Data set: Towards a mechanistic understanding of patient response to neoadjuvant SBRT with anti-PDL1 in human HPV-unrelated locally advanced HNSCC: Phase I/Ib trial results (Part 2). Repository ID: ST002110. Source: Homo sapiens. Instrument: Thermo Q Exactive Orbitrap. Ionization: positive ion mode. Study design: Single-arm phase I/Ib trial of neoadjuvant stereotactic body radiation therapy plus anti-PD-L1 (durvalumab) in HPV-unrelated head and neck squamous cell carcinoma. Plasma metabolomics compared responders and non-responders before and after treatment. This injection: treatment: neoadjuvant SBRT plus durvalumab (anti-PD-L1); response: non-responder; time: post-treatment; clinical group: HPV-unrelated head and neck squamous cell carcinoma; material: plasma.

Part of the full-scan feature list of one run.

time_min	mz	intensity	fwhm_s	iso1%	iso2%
2.49	84.057	1.3e4	5	-	-
2.49	500.273	9.6e3	3	-	-
2.49	144.934	6.6e3	4	-	-
2.49	360.323	4.3e3	2	-	-
2.49	820.580	3.9e3	8	-	-
2.49	112.020	3.8e3	3	-	-
2.49	742.572	3.2e3	3	-	-
2.49	784.076	2.6e3	3	-	-
2.49	85.067	2.2e3	5	-	-
2.50	675.675	2.0e4	2	48	-
2.50	321.315	1.3e4	3	-	-
2.50	125.090	1.0e4	6	-	-
2.50	546.352	8.9e3	6	-	-
2.50	795.067	6.2e3	5	-	-
2.50	145.032	5.9e3	6	-	-
2.50	332.140	5.2e3	6	-	-
2.50	797.587	5.0e3	7	-	-
2.50	111.522	4.4e3	3	-	-
2.50	144.931	4.4e3	6	-	-
2.50	219.976	3.1e3	3	-	-
2.50	69.069	2.5e3	2	-	-
2.51	228.232	5.2e4	2	-	-
2.51	144.941	4.5e3	4	-	-
2.51	522.354	2.5e3	17	-	-
2.51	685.434	2.3e3	5	-	-
2.52	132.035	6.5e3	4	-	-
2.52	770.061	4.4e3	2	-	-
2.52	797.527	3.6e3	6	-	-
2.53	768.552	4.9e3	4	-	-
2.53	98.984	2.9e3	9	-	-
2.53	857.584	2.6e3	6	-	-
2.54	637.304	2.1e4	2	-	-
2.54	689.558	7.4e3	7	-	-
2.54	254.247	4.3e3	2	-	-
2.54	133.530	3.9e3	6	-	-
2.54	771.068	3.4e3	7	-	-
2.55	804.550	5.0e4	35	-	-
2.55	113.017	5.8e3	25	-	-
2.55	140.991	3.3e3	22	-	-
2.55	680.480	2.6e3	6	-	-
2.55	299.258	2.6e3	7	-	-
2.55	822.499	2.5e3	5	-	-
2.56	81.045	5.4e4	3	-	-
2.56	113.071	4.5e4	3	-	-
2.56	110.071	3.3e3	3	-	-
2.57	140.082	4.0e4	3	-	-
2.57	84.044	4.1e3	4	-	-
2.57	84.057	1.2e4	5	-	-
2.57	548.300	6.0e3	2	-	-
2.57	112.021	2.8e3	4	-	-
2.57	129.066	2.7e3	17	-	-
2.57	766.536	2.4e3	16	-	-
2.57	132.102	2.0e3	4	-	-
2.57	858.596	1.8e3	3	-	-
2.57	542.324	1.8e3	3	-	-
2.58	256.263	2.8e3	4	-	-
2.59	112.519	3.5e3	8	-	-
2.59	750.542	2.0e3	6	-	-
2.60	263.236	1.1e5	2	17	-
2.60	245.226	1.7e4	2	-	-
2.60	184.170	6.0e3	4	-	-
2.60	142.123	3.6e3	6	-	-
2.60	497.342	3.2e3	17	-	-
2.60	212.201	2.2e3	12	-	-
2.60	187.071	1.8e3	5	-	-
2.61	336.326	4.6e3	5	-	-
2.61	176.143	4.1e3	13	-	-
2.61	848.553	3.7e3	13	-	-
2.61	872.526	3.0e3	4	-	-
2.61	184.069	2.4e3	5	-	-
2.61	226.951	2.3e3	7	-	-
2.61	98.096	2.2e3	5	-	-
2.61	500.273	2.1e3	4	-	-
2.61	285.334	1.8e3	3	-	-
2.62	106.001	1.8e3	4	-	-
2.63	600.467	1.0e4	2	-	-
2.63	131.533	4.8e4	43	-	-
2.63	556.441	2.5e4	2	-	-
2.63	132.531	2.1e4	37	-	-
2.63	84.057	1.3e4	3	-	-
2.63	186.981	1.0e4	43	-	-
2.63	132.035	8.2e3	3	-	-
2.63	518.323	7.9e3	6	22	-
2.63	697.525	7.0e3	4	39	-
2.63	835.664	4.5e3	16	-	-
2.63	808.075	4.2e3	7	-	-
2.63	510.355	3.7e3	10	-	-
2.63	256.300	3.6e3	4	-	-
2.63	717.590	3.6e3	22	-	-
2.63	890.540	3.3e3	9	-	-
2.63	112.021	3.3e3	5	-	-
2.63	158.986	3.2e3	28	-	-
2.63	91.505	2.7e3	5	-	-
2.63	807.632	2.4e3	4	-	-
2.63	148.112	2.2e3	6	-	-
2.63	823.542	1.7e3	2	-	-
2.64	512.415	1.7e4	2	37	-
2.64	258.279	4.1e3	12	-	-
2.64	152.047	3.7e3	16	-	-
2.64	690.562	2.8e3	21	-	-
